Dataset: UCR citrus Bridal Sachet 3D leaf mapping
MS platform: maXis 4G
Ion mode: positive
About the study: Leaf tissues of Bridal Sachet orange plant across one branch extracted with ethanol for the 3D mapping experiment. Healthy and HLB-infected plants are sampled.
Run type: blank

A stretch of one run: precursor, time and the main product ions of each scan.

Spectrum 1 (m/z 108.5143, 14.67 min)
Mz 106.0116 Int 100
Mz 100.0128 Int 26
Mz 99.0037 Int 20
Mz 98.0109 Int 83
Mz 97.0045 Int 78
Mz 88.0011 Int 29
Mz 86.9920 Int 22

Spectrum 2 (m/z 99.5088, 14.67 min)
Mz 98.0007 Int 16
Mz 97.1262 Int 1
Mz 97.0062 Int 100
Mz 89.0555 Int 1
Mz 88.9986 Int 14
Mz 87.9998 Int 37

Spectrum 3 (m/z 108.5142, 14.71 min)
Mz 99.8709 Int 4
Mz 98.0110 Int 44
Mz 97.0052 Int 18
Mz 96.0054 Int 39
Mz 95.0080 Int 18
Mz 93.0160 Int 8
Mz 90.9466 Int 6
Mz 86.9987 Int 100
Mz 86.0043 Int 16
Mz 77.9907 Int 5
Mz 76.9981 Int 9

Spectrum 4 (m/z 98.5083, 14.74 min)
Mz 97.0048 Int 16
Mz 96.0048 Int 94
Mz 95.0084 Int 4
Mz 90.9428 Int 3
Mz 88.8823 Int 1
Mz 88.0006 Int 18
Mz 87.1078 Int 2
Mz 86.9994 Int 100
Mz 86.0011 Int 5
Mz 77.9939 Int 4
Mz 74.9384 Int 3

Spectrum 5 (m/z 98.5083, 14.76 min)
Mz 97.0067 Int 21
Mz 96.1114 Int 2
Mz 96.0380 Int 3
Mz 96.0056 Int 93
Mz 90.9432 Int 2
Mz 88.0384 Int 3
Mz 88.0187 Int 8
Mz 88.0026 Int 5
Mz 87.0976 Int 3
Mz 87.0004 Int 100
Mz 86.0019 Int 3
Mz 79.0143 Int 2
Mz 77.9969 Int 3

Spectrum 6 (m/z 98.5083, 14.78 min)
Mz 97.0049 Int 10
Mz 96.0058 Int 95
Mz 95.0071 Int 5
Mz 92.9388 Int 3
Mz 90.9694 Int 2
Mz 90.9389 Int 2
Mz 87.9998 Int 6
Mz 86.9999 Int 100
Mz 85.0194 Int 3
Mz 77.9957 Int 7

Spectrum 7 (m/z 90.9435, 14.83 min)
Mz 90.9436 Int 18
Mz 88.0190 Int 93
Mz 87.9996 Int 100
Mz 87.0012 Int 55
Mz 79.0138 Int 67
Mz 78.9949 Int 23

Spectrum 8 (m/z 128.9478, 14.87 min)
Mz 128.9501 Int 100
Mz 125.9567 Int 19
Mz 125.0064 Int 28
Mz 120.9580 Int 23
Mz 116.9529 Int 12
Mz 90.9404 Int 20
Mz 88.9625 Int 15
Mz 86.9513 Int 17
Mz 74.9474 Int 26

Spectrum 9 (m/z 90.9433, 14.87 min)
Mz 90.9448 Int 21
Mz 89.0398 Int 9
Mz 88.0823 Int 24
Mz 88.0187 Int 89
Mz 88.0000 Int 55
Mz 86.9991 Int 100

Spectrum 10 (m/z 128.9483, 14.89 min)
Mz 128.9509 Int 100
Mz 125.9580 Int 12
Mz 119.0105 Int 18
Mz 118.9395 Int 27
Mz 113.9640 Int 11
Mz 111.9598 Int 9
Mz 90.9447 Int 12
Mz 88.9469 Int 11

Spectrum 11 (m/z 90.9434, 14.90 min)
Mz 90.9464 Int 22
Mz 88.0192 Int 43
Mz 87.9999 Int 11
Mz 87.0001 Int 100
Mz 79.0131 Int 11

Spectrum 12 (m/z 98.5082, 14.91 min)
Mz 97.0066 Int 4
Mz 96.0497 Int 1
Mz 96.0054 Int 90
Mz 95.0089 Int 2
Mz 90.9421 Int 2
Mz 88.0044 Int 2
Mz 87.1035 Int 1
Mz 87.0476 Int 2
Mz 86.9998 Int 100
Mz 86.0002 Int 2
Mz 77.9946 Int 1

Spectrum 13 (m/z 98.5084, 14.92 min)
Mz 96.0050 Int 81
Mz 95.0105 Int 3
Mz 90.9436 Int 4
Mz 90.9252 Int 1
Mz 88.0005 Int 6
Mz 87.1031 Int 1
Mz 87.0473 Int 2
Mz 87.0001 Int 100
Mz 86.0027 Int 5
Mz 82.9898 Int 1
Mz 77.9952 Int 5

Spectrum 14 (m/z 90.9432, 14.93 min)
Mz 90.9452 Int 52
Mz 88.9988 Int 25
Mz 88.0189 Int 68
Mz 88.0013 Int 29
Mz 87.0004 Int 100
Mz 79.0130 Int 35

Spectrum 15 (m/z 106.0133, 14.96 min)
Mz 106.0113 Int 6
Mz 103.9436 Int 6
Mz 99.9450 Int 12
Mz 99.0103 Int 5
Mz 98.0061 Int 12
Mz 97.0077 Int 6
Mz 96.0771 Int 4
Mz 96.0071 Int 12
Mz 94.0094 Int 6
Mz 90.9429 Int 10
Mz 87.0000 Int 100

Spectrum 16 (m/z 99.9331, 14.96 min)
Mz 98.0037 Int 8
Mz 96.0063 Int 53
Mz 90.9447 Int 15
Mz 87.0014 Int 100
Mz 77.9951 Int 17

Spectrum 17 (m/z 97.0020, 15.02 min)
Mz 95.0078 Int 2
Mz 93.0162 Int 3
Mz 90.9440 Int 14
Mz 88.0020 Int 5
Mz 87.0003 Int 100
Mz 86.0030 Int 3
Mz 81.9360 Int 2
Mz 77.9962 Int 9
